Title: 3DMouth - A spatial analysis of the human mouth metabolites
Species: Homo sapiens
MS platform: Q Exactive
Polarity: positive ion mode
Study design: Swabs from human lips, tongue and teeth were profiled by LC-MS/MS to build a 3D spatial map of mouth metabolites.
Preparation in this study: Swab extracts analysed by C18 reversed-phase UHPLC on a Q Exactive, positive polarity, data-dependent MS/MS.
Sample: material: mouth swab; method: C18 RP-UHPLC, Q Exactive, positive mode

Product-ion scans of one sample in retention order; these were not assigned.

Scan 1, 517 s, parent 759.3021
                  mz    RelativeIntensity
-----------------------------------------
              89.060                   46
              91.058                   29
              95.016                   28
             103.076                  347
             104.079                   23
             133.086                   26
             147.047                   35
             147.101                   82
             225.042                   18
             299.061                   16
             358.069                   15
             359.066                   28
             418.995                   19
             759.307                  999

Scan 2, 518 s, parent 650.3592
                  mz    RelativeIntensity
-----------------------------------------
              89.060                   39
              91.058                   45
             103.076                  999
             104.079                   50
             147.047                   40
             147.101                  246
             181.071                   45
             207.087                   66
             225.043                  212
             226.043                   42
             237.079                  127
             251.113                   40
             255.089                   53
             281.105                   44

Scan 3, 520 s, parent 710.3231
                  mz    RelativeIntensity
-----------------------------------------
              89.060                   94
              91.058                  495
             103.076                  528
             147.101                  143
             268.978                   68
             285.009                  499
             286.009                  120
             303.020                   72
             309.278                  633
             310.282                  136
             355.069                  999
             356.070                  386
             357.067                  127
             373.080                  152

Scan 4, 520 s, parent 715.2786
                  mz    RelativeIntensity
-----------------------------------------
              89.060                   23
              91.058                   21
              95.016                   16
             103.076                  163
             104.079                   11
             133.086                   13
             147.047                   20
             147.101                   32
             155.070                   15
             173.081                   12
             225.046                   10
             309.279                   14
             359.071                   11
             715.282                  999

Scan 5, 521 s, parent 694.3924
                  mz    RelativeIntensity
-----------------------------------------
              89.060                  115
              91.058                  189
             103.076                  999
             133.086                   66
             147.047                  107
             147.101                  238
             225.043                  384
             226.047                   77
             237.079                   73
             285.009                   72
             309.278                  199
             310.282                   82
             355.070                   78
             356.070                   95

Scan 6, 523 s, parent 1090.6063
                  mz    RelativeIntensity
-----------------------------------------
              89.060                   37
             103.076                  999
             104.080                   40
             147.049                   52
             147.101                  266
             181.071                   46
             207.087                   43
             225.043                   39
             237.079                   55
             251.112                   32
             299.061                  100

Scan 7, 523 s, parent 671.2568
                  mz    RelativeIntensity
-----------------------------------------
              87.045                   11
              89.060                   43
              91.058                   21
              95.016                   24
             103.076                  244
             104.079                   16
             133.086                   25
             147.047                   24
             147.101                   50
             225.047                   15
             299.067                   10
             359.033                   11
             389.215                   13
             671.255                  999

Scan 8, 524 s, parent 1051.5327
                  mz    RelativeIntensity
-----------------------------------------
              87.045                   13
              89.060                   37
              95.017                   24
             103.076                  356
             104.080                   25
             115.077                   13
             117.092                   12
             133.088                   15
             147.049                   26
             147.101                   79
             155.072                   21
             225.046                   16
            1051.532                  999

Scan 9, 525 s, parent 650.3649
                  mz    RelativeIntensity
-----------------------------------------
              89.061                  103
              91.058                  176
             103.076                  999
             133.088                   60
             147.047                   68
             147.101                  251
             225.043                  343
             237.079                   80
             285.009                   66
             309.278                  335
             310.282                  129
             355.070                   74
             356.070                   76
             357.068                   63

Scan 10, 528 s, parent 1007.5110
                  mz    RelativeIntensity
-----------------------------------------
              87.045                   13
              89.060                   40
              91.059                   12
              95.017                   20
             103.076                  358
             104.079                   24
             117.093                   12
             133.086                   21
             147.047                   27
             147.102                   84
             155.072                   14
             191.076                   11
             225.046                   17
            1007.506                  999

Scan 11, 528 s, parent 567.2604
                  mz    RelativeIntensity
-----------------------------------------
              89.061                   65
              91.058                   61
              95.017                   33
             103.076                  234
             123.081                   61
             133.086                   35
             147.047                   35
             147.101                   48
             219.080                   24
             225.046                   21
             299.067                   19
             359.030                   43
             467.333                   21
             567.262                  999

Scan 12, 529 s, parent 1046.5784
                  mz    RelativeIntensity
-----------------------------------------
              87.045                   32
              89.060                   50
              95.016                   33
             103.076                  999
             104.080                   45
             147.049                   49
             147.101                  230
             167.055                   36
             181.071                   46
             207.087                   32
             225.043                   49
             237.083                   38
             299.061                  141
             300.062                   38

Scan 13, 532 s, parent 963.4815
                  mz    RelativeIntensity
-----------------------------------------
              87.046                   16
              89.060                   41
              91.058                   20
              95.016                   25
             103.076                  431
             104.079                   23
             133.088                   22
             147.048                   29
             147.104                   92
             155.072                   17
             225.047                   19
             285.014                   13
             299.063                   18
             963.480                  999

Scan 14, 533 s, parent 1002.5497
                  mz    RelativeIntensity
-----------------------------------------
              89.060                   48
              95.017                   37
             103.076                  999
             104.079                   40
             133.088                   33
             147.047                   44
             147.101                  207
             167.058                   33
             181.071                   37
             225.043                   34
             237.079                   38
             299.062                  116

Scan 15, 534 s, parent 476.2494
                  mz    RelativeIntensity
-----------------------------------------
              89.061                   55
              90.978                   59
             103.076                  360
             110.048                   39
             111.046                  147
             133.087                   45
             155.070                  999
             156.076                  115
             173.081                  235
             217.111                  168
             311.294                  206
             389.186                  112
             433.206                  790
             434.219                  159

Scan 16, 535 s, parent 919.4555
                  mz    RelativeIntensity
-----------------------------------------
              87.045                   28
              89.060                   76
              91.058                   29
              95.016                   39
             103.076                  670
             104.079                   30
             133.086                   33
             147.047                   34
             147.101                  147
             155.070                   21
             225.043                   39
             299.060                   23
             919.454                  999

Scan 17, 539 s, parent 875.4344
                  mz    RelativeIntensity
-----------------------------------------
              87.045                   47
              89.060                  106
              91.058                   38
              95.016                   71
             103.076                  999
             104.079                   56
             117.091                   37
             133.086                   63
             147.047                   64
             147.101                  224
             191.073                   31
             225.042                   40
             299.060                   39
             875.429                  962

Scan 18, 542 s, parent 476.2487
                  mz    RelativeIntensity
-----------------------------------------
              83.050                   33
              90.978                   42
             103.076                  217
             111.045                   96
             133.087                   37
             155.070                  999
             156.075                   71
             173.081                  221
             217.110                  126
             261.136                   34
             389.188                  121
             433.206                  892
             434.209                  255
             435.220                   35

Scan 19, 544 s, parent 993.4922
                  mz    RelativeIntensity
-----------------------------------------
              87.046                   19
              89.060                   45
              91.059                   12
              95.017                   24
             103.076                  403
             104.080                   26
             133.088                   25
             147.047                   28
             147.101                   91
             155.072                   16
             225.047                   13
             299.067                   13
             993.490                  999

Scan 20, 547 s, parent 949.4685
                  mz    RelativeIntensity
-----------------------------------------
              87.045                   12
              89.060                   28
              91.058                   13
              95.016                   19
             103.076                  280
             104.079                   19
             133.086                   15
             147.049                   16
             147.102                   60
             155.072                    9
             167.057                    9
             225.046                   11
             299.062                   12
             949.466                  999

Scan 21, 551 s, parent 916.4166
                  mz    RelativeIntensity
-----------------------------------------
              89.060                  131
              91.058                  392
             103.076                  807
             133.086                   80
             147.101                  197
             167.055                  202
             225.043                   57
             342.996                   81
             359.028                  999
             360.028                  305
             361.026                   93
             429.088                  540
             430.089                  230
             431.086                   78

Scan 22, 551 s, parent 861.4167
                  mz    RelativeIntensity
-----------------------------------------
              87.045                   10
              89.060                   22
              91.058                    7
              95.016                   12
             103.076                  204
             104.079                   16
             117.091                    7
             133.086                   13
             147.047                   15
             147.101                   39
             225.043                    9
             299.061                    7
             579.332                    8
             861.413                  999

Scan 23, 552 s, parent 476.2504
                  mz    RelativeIntensity
-----------------------------------------
             103.077                   97
             155.070                  999
             173.081                  183
             217.110                  201
             235.052                  232
             291.115                  400
             347.176                  714
             348.179                  217
             389.188                  130
             403.240                  270
             404.250                  103
             433.206                  922
             434.208                  231
             459.310                  115

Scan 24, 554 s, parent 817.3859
                  mz    RelativeIntensity
-----------------------------------------
              87.044                    8
              89.060                   22
              95.016                   12
             103.076                  216
             104.079                   16
             133.086                   14
             147.047                   15
             147.101                   46
             167.055                    8
             225.043                    8
             299.061                    7
             817.387                  999

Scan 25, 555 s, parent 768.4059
                  mz    RelativeIntensity
-----------------------------------------
              89.060                   47
             103.076                  999
             104.079                   50
             147.047                   80
             147.101                  260
             149.045                   40
             167.055                  141
             191.073                   37
             225.043                   57
             237.079                   66
             299.061                  140
             300.062                   38
             311.097                   47
             768.403                   42

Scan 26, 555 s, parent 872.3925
                  mz    RelativeIntensity
-----------------------------------------
              89.060                  138
              91.058                  343
             103.076                  999
             133.086                   86
             147.101                  231
             167.055                  189
             225.043                   73
             342.995                   66
             359.028                  898
             360.028                  286
             361.026                  109
             429.088                  498
             430.089                  219
             431.086                   72

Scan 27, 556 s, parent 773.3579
                  mz    RelativeIntensity
-----------------------------------------
              87.044                    7
              89.060                   17
              91.058                    8
              95.016                   12
             103.076                  161
             104.079                   12
             133.086                    9
             147.047                   14
             147.101                   34
             148.105                    5
             167.055                    6
             299.063                    6
             491.281                   13
             773.360                  999

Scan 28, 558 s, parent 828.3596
                  mz    RelativeIntensity
-----------------------------------------
              89.060                  144
              91.058                  399
             103.076                  999
             133.086                   72
             147.101                  230
             167.055                  217
             225.043                   78
             342.996                   81
             359.028                  921
             360.028                  303
             361.026                   99
             429.088                  438
             430.089                  211
             431.086                   81

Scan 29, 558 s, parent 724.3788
                  mz    RelativeIntensity
-----------------------------------------
             103.076                  999
             104.079                   51
             115.075                   32
             147.047                   32
             147.101                  255
             149.045                   34
             167.055                  118
             181.071                   36
             207.087                   55
             225.043                   44
             237.079                   84
             299.061                  116
             311.097                   60
             724.377                   34

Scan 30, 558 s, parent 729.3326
                  mz    RelativeIntensity
-----------------------------------------
              87.045                    5
              89.060                   14
              91.058                    6
              95.016                    8
             103.076                  115
             104.079                    7
             133.087                    8
             147.047                   10
             147.101                   23
             167.055                    5
             225.044                    6
             299.062                    5
             447.256                    9
             729.333                  999

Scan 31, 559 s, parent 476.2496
                  mz    RelativeIntensity
-----------------------------------------
             111.045                  144
             155.070                  999
             156.076                  113
             173.081                  257
             217.110                  290
             235.053                   33
             291.119                   95
             347.184                  146
             348.182                   32
             389.186                   94
             403.246                   49
             433.206                  986
             434.209                  261
             459.307                   34

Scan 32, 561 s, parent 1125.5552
                  mz    RelativeIntensity
-----------------------------------------
              89.060                   43
              95.017                   29
             103.076                  507
             104.080                   39
             117.092                   18
             133.088                   27
             147.049                   30
             147.101                  106
             225.046                   22
             255.231                  136
             309.278                  100
            1125.551                  999

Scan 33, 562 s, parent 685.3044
                  mz    RelativeIntensity
-----------------------------------------
              87.045                    7
              89.060                   23
              91.058                    8
              95.017                   11
             103.076                  145
             104.079                   11
             133.086                   14
             147.047                   17
             147.101                   27
             225.042                    8
             299.066                    7
             309.278                   14
             403.228                   11
             685.307                  999

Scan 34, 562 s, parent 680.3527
                  mz    RelativeIntensity
-----------------------------------------
              89.060                   37
             103.076                  999
             104.079                   49
             147.101                  318
             167.055                  102
             181.071                   45
             207.086                   75
             225.043                   47
             237.079                   94
             255.089                   37
             299.061                   87
             311.097                   66

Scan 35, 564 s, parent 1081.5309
                  mz    RelativeIntensity
-----------------------------------------
              87.046                   21
              89.060                   49
              91.059                   24
              95.017                   35
             103.076                  547
             104.080                   35
             133.086                   31
             147.049                   36
             147.101                  118
             225.046                   21
             255.231                   40
             299.067                   21
             309.284                   26
            1081.524                  999

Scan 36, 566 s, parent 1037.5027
                  mz    RelativeIntensity
-----------------------------------------
              87.046                   17
              89.061                   54
              91.058                   24
              95.016                   28
             103.076                  534
             104.080                   44
             117.093                   18
             133.086                   25
             147.047                   31
             147.101                  131
             225.046                   22
            1037.498                  999

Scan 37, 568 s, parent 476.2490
                  mz    RelativeIntensity
-----------------------------------------
             111.046                  122
             129.056                   34
             155.070                  999
             156.075                   46
             173.081                  240
             217.107                  195
             291.117                   36
             347.181                   42
             389.187                  105
             390.189                   31
             433.206                  752
             434.209                  194
             438.309                   31

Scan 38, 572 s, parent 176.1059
                  mz    RelativeIntensity
-----------------------------------------
              82.053                  324
              93.045                   81
              94.053                  162
              95.061                  211
             108.068                   93
             120.056                   64
             134.071                  526
             135.079                  999
             136.074                   88
             136.086                  133
             137.082                   75
             153.089                   70
             161.082                   95
             176.106                  663

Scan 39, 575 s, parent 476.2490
                  mz    RelativeIntensity
-----------------------------------------
              83.050                   52
             111.046                   90
             155.070                  999
             156.075                   45
             173.069                   41
             173.081                  196
             217.107                  203
             389.187                  117
             433.207                  931
             434.210                  283

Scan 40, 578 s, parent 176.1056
                  mz    RelativeIntensity
-----------------------------------------
              82.053                  328
              93.045                   70
              94.053                  151
              95.061                  197
             108.068                   85
             120.056                   60
             134.071                  477
             135.079                  999
             136.074                   68
             136.085                  107
             137.082                   52
             153.089                   75
             161.082                   87
             176.106                  711

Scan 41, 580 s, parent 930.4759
                  mz    RelativeIntensity
-----------------------------------------
              87.045                   44
              89.060                   79
              91.058                   52
              95.016                   44
             103.076                  999
             104.080                   44
             133.086                   41
             147.047                   85
             147.101                  241
             167.055                   64
             191.073                   39
             225.043                   40
             239.095                  152
             299.061                   97

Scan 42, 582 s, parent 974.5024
                  mz    RelativeIntensity
-----------------------------------------
              87.045                   45
              89.060                  101
              91.058                   60
              95.017                   40
             103.076                  999
             104.080                   49
             133.088                   60
             147.049                   90
             147.101                  266
             167.055                   73
             191.073                   38
             225.043                   38
             239.095                  169
             299.061                   99

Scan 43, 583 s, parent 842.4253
                  mz    RelativeIntensity
-----------------------------------------
              89.060                   62
              91.058                   48
              95.016                   42
             103.076                  999
             104.080                   44
             147.047                   93
             147.101                  252
             167.055                   64
             191.073                   33
             225.043                   41
             237.079                   55
             239.095                  133
             299.061                   99
             842.423                   35

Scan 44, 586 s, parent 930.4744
                  mz    RelativeIntensity
-----------------------------------------
              87.045                   45
              89.060                  106
              91.058                   77
              95.016                   51
             103.076                  999
             104.079                   52
             117.091                   37
             133.086                   62
             147.047                   90
             147.102                  220
             167.056                   74
             225.046                   46
             239.095                  169
             299.061                   90

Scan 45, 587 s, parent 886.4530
                  mz    RelativeIntensity
-----------------------------------------
              87.045                   37
              89.060                   89
              91.058                   75
              95.016                   57
             103.076                  999
             104.079                   47
             133.088                   51
             147.049                  103
             147.102                  223
             167.055                   90
             191.074                   41
             225.043                   51
             239.095                  156
             299.061                   98

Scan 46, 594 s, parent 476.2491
                  mz    RelativeIntensity
-----------------------------------------
              85.077                   31
             111.046                  141
             113.061                   31
             127.077                   35
             155.070                  999
             156.075                   54
             173.083                  241
             217.107                  209
             261.137                   52
             348.401                   30
             389.186                  146
             433.207                  684
             434.218                  138
             435.217                   34

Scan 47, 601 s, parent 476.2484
                  mz    RelativeIntensity
-----------------------------------------
              83.051                   39
              85.077                   32
             111.045                   91
             155.070                  999
             173.081                  204
             217.107                  179
             261.135                   75
             389.185                   61
             433.206                  693
             434.210                  151

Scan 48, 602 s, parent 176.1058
                  mz    RelativeIntensity
-----------------------------------------
              82.053                  323
              93.045                   70
              94.053                  145
              95.061                  194
             108.068                   89
             120.056                   58
             134.071                  473
             135.079                  999
             136.074                   63
             136.085                   97
             137.082                   47
             153.089                   66
             161.082                   76
             176.106                  671

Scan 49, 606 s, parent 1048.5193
                  mz    RelativeIntensity
-----------------------------------------
              87.045                   35
              89.060                   91
              91.058                   62
              95.017                   51
             103.076                  999
             104.080                   49
             133.088                   52
             147.047                   75
             147.101                  220
             167.058                   42
             191.074                   35
             225.043                   94
             239.095                  147
             299.061                   44

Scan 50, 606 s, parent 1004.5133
                  mz    RelativeIntensity
-----------------------------------------
              87.045                   41
              89.060                   88
              91.058                   58
              95.016                   49
             103.076                  999
             104.079                   59
             133.086                   45
             147.047                   87
             147.101                  223
             167.055                   33
             191.074                   33
             225.042                   68
             239.095                  127
             299.061                   49

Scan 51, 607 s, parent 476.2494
                  mz    RelativeIntensity
-----------------------------------------
              83.050                   53
             111.046                  134
             155.073                  999
             156.075                   41
             173.084                  175
             217.110                  199
             389.186                   53
             433.206                  678
             434.210                  234

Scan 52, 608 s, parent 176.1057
                  mz    RelativeIntensity
-----------------------------------------
              82.053                  347
              93.045                   80
              94.053                  174
              95.061                  202
             108.068                   99
             120.056                   59
             134.071                  538
             135.079                  999
             136.074                   65
             136.086                  104
             137.082                   52
             153.090                   57
             161.082                   87
             176.106                  607

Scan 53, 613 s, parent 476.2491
                  mz    RelativeIntensity
-----------------------------------------
              83.050                   40
              85.077                   31
             111.046                  139
             112.088                   41
             127.077                   42
             155.070                  999
             156.075                   46
             173.081                  269
             217.107                  179
             274.110                   31
             389.186                  162
             433.206                  708
             434.217                  146
             435.218                   32

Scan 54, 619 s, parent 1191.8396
                  mz    RelativeIntensity
-----------------------------------------
              87.045                   19
              89.061                   48
              95.017                   40
             103.076                  485
             147.102                  107
            1191.831                  999

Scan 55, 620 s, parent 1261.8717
                  mz    RelativeIntensity
-----------------------------------------
              89.060                   24
              91.058                   11
              95.017                   15
             103.076                  355
             104.079                   25
             117.092                   12
             133.087                   14
             147.048                   14
             147.102                   95
             225.044                   15
            1261.872                  999

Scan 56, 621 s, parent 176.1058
                  mz    RelativeIntensity
-----------------------------------------
              82.053                  335
              93.045                   75
              94.053                  150
              95.061                  200
             108.068                   86
             120.056                   62
             134.071                  494
             135.079                  999
             136.074                   58
             136.085                   93
             137.082                   48
             153.089                   71
             161.082                   84
             176.106                  677

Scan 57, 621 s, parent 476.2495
                  mz    RelativeIntensity
-----------------------------------------
              83.050                   33
              85.077                   30
             111.045                   96
             155.072                  999
             156.076                   55
             173.083                  265
             217.111                  183
             389.187                  109
             433.207                  706
             434.218                  165

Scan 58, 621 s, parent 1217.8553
                  mz    RelativeIntensity
-----------------------------------------
              89.061                   21
              95.017                   12
             103.076                  269
             104.080                   27
             133.088                    8
             147.102                   52
            1217.845                  999

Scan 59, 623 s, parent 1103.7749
                  mz    RelativeIntensity
-----------------------------------------
              89.061                   36
              95.017                   24
             103.076                  414
             104.080                   21
             147.049                   26
             147.102                   97
             299.066                   20
            1103.778                  999

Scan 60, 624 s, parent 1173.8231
                  mz    RelativeIntensity
-----------------------------------------
              89.061                   22
              95.017                   16
             103.076                  276
             104.079                   11
             133.088                   21
             147.049                   18
             147.103                   56
             891.579                   16
            1173.819                  999
